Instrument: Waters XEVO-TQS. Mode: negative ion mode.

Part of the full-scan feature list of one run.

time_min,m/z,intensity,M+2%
2.11,283.542,2.8e6,-
2.11,404.340,2.7e6,-
2.11,172.532,2.4e6,-
2.11,426.425,2.4e6,-
2.11,425.912,1.9e6,-
2.15,163.121,5.6e6,-
2.15,257.487,4.0e6,-
2.15,182.840,4.0e6,-
2.15,155.823,3.9e6,-
2.15,155.887,3.6e6,-
2.15,155.694,3.6e6,-
2.15,155.502,3.3e6,-
2.15,157.743,2.7e6,-
2.15,183.096,2.7e6,-
2.15,209.600,2.1e6,-
2.15,182.648,2.1e6,-
2.15,402.035,2.1e6,-
2.15,256.270,1.9e6,-
2.20,156.079,3.6e6,-
2.20,156.015,3.3e6,-
2.20,155.951,3.2e6,-
2.20,182.712,3.1e6,-
2.20,155.566,2.9e6,-
2.20,198.717,2.3e6,-
2.20,209.920,2.3e6,-
2.24,430.201,2.4e6,-
2.24,158.832,1.7e6,-
2.24,431.802,1.6e6,-
2.28,160.304,4.8e6,-
2.28,430.009,2.4e6,-
2.28,401.779,2.4e6,-
2.28,401.715,2.1e6,-
2.28,200.894,1.8e6,-
2.28,403.956,1.3e6,-
2.33,155.438,3.8e6,-
2.33,208.000,2.6e6,-
2.33,425.656,2.1e6,-
2.33,426.105,1.9e6,-
2.33,430.137,1.7e6,-
2.33,401.651,1.6e6,-
2.33,258.255,1.5e6,-
2.33,403.892,1.5e6,-
2.37,258.703,3.8e6,-
2.37,258.447,2.1e6,-
2.37,207.680,1.7e6,-
2.37,208.256,1.7e6,-
2.42,258.767,3.1e6,-
2.42,402.163,3.0e6,-
2.42,402.419,2.9e6,-
2.42,198.653,2.7e6,-
2.42,208.064,2.5e6,-
2.42,208.128,2.1e6,-
2.42,198.973,1.7e6,-
2.42,403.508,1.6e6,-
2.42,252.621,1.5e6,-
2.42,404.404,1.3e6,-
2.42,403.828,1.3e6,-
2.46,432.314,2.8e6,-
2.46,402.227,2.3e6,-
2.46,401.907,2.2e6,-
2.46,432.250,1.5e6,-
2.46,425.977,1.1e6,-
2.46,402.611,9.8e5,-
2.50,430.073,3.3e6,-
2.50,208.320,2.6e6,-
2.50,207.872,1.9e6,-
2.50,429.881,1.7e6,-
2.55,208.192,2.2e6,-
2.55,431.930,1.3e6,-
2.59,258.831,4.0e6,-
2.59,258.639,4.0e6,-
2.59,258.575,4.0e6,-
2.59,259.023,3.3e6,-
2.59,259.087,1.9e6,-
2.59,429.817,1.9e6,-
2.64,162.737,5.9e6,-
2.64,136.680,3.7e6,-
2.68,156.015,9.3e6,-
2.68,155.630,9.3e6,-
2.68,155.887,9.1e6,-
2.68,155.758,9.0e6,-
2.68,155.823,8.5e6,-
2.68,134.823,7.6e6,-
2.68,160.752,7.5e6,-
2.68,160.944,7.2e6,-
2.68,162.865,7.1e6,-
2.68,157.807,7.1e6,-
2.68,135.015,7.1e6,-
2.68,161.072,7.1e6,-
2.68,160.880,7.1e6,-
2.68,185.208,7.0e6,-
2.68,161.008,6.9e6,-
2.68,160.432,6.6e6,-
2.68,160.496,6.5e6,-
2.68,134.631,6.5e6,-
2.68,162.673,5.8e6,-
2.68,211.585,5.8e6,-
2.68,162.801,5.7e6,-
2.68,160.368,5.6e6,-
2.68,134.567,5.4e6,-
2.68,134.951,5.2e6,-
2.68,163.057,4.9e6,-
2.68,135.143,4.8e6,-
2.68,156.207,4.6e6,-
2.68,162.417,4.1e6,-
2.68,156.143,4.1e6,-
2.68,134.503,4.1e6,-
2.68,136.872,4.0e6,-
2.68,162.353,3.9e6,-
2.68,154.030,3.6e6,-
2.68,153.838,3.4e6,-
2.68,134.439,3.3e6,-
2.68,136.808,3.2e6,-
2.68,135.207,3.1e6,-
2.68,136.552,2.8e6,-
2.68,136.616,2.7e6,-
2.68,153.518,2.5e6,-
2.68,193.659,1.8e6,-
2.68,158.383,1.8e6,-
2.68,158.768,1.6e6,-
2.72,184.568,9.2e6,-
2.72,184.696,8.7e6,-
2.72,199.805,8.5e6,-
2.72,211.009,8.5e6,-
2.72,195.260,7.6e6,-
2.72,185.144,7.5e6,-
2.72,210.369,7.4e6,-
2.72,210.817,7.3e6,-
2.72,185.080,7.2e6,-
2.72,210.881,7.2e6,-
2.72,134.887,7.2e6,-
2.72,184.504,6.8e6,-
2.72,210.689,6.8e6,-
2.72,211.137,6.6e6,-
2.72,183.288,6.3e6,-
2.72,210.625,6.3e6,-
2.72,283.158,6.2e6,-
2.72,135.079,6.2e6,-
2.72,184.632,6.0e6,-
2.72,282.966,5.9e6,-
2.72,184.440,5.6e6,-
2.72,162.929,5.4e6,-
2.72,210.497,5.4e6,-
2.72,283.030,5.4e6,-
2.72,211.201,5.3e6,-
2.72,211.393,5.1e6,-
2.72,211.073,4.8e6,-
2.72,478.275,4.6e6,-
2.72,137.000,4.5e6,-
2.72,201.790,4.4e6,-
2.72,163.121,4.2e6,-
2.72,198.205,4.0e6,-
2.72,184.312,3.9e6,-
2.72,153.966,3.7e6,-
2.72,201.726,3.7e6,-
2.72,211.329,3.5e6,-
2.72,201.470,3.2e6,-
2.72,153.902,3.0e6,-
2.72,164.401,2.8e6,-
2.72,137.128,2.6e6,-
2.72,116.769,2.3e6,-
2.72,174.517,2.3e6,-
2.72,175.093,2.2e6,-
2.72,137.192,1.8e6,-
2.77,196.092,8.9e6,-
2.77,212.033,8.7e6,-
2.77,211.841,8.0e6,-
2.77,198.141,7.9e6,-
2.77,210.753,7.9e6,-
2.77,197.244,7.5e6,-
2.77,199.357,7.1e6,-
2.77,211.713,6.9e6,-
2.77,212.097,6.7e6,-
2.77,200.125,6.3e6,-
2.77,211.649,6.0e6,-
2.77,210.433,5.8e6,-
2.77,134.695,5.5e6,-
2.77,195.196,5.5e6,-
2.77,212.225,4.9e6,-
2.77,150.893,4.8e6,-
2.77,150.957,4.8e6,-
2.77,197.180,4.6e6,-
2.77,478.019,4.5e6,-
2.77,211.457,4.1e6,-
2.77,199.229,3.9e6,-
2.77,174.709,3.7e6,-
2.77,202.046,3.4e6,-
2.77,201.918,3.2e6,-
2.77,478.659,3.1e6,-
2.77,174.581,3.0e6,-
2.77,196.220,3.0e6,-
2.77,198.781,2.3e6,-
2.77,116.897,1.8e6,-
2.81,199.997,8.7e6,-
2.81,200.061,8.6e6,-
2.81,211.905,7.8e6,-
2.81,211.969,6.7e6,-
2.81,450.237,6.7e6,-
2.81,283.350,5.8e6,-
2.81,283.222,5.7e6,-
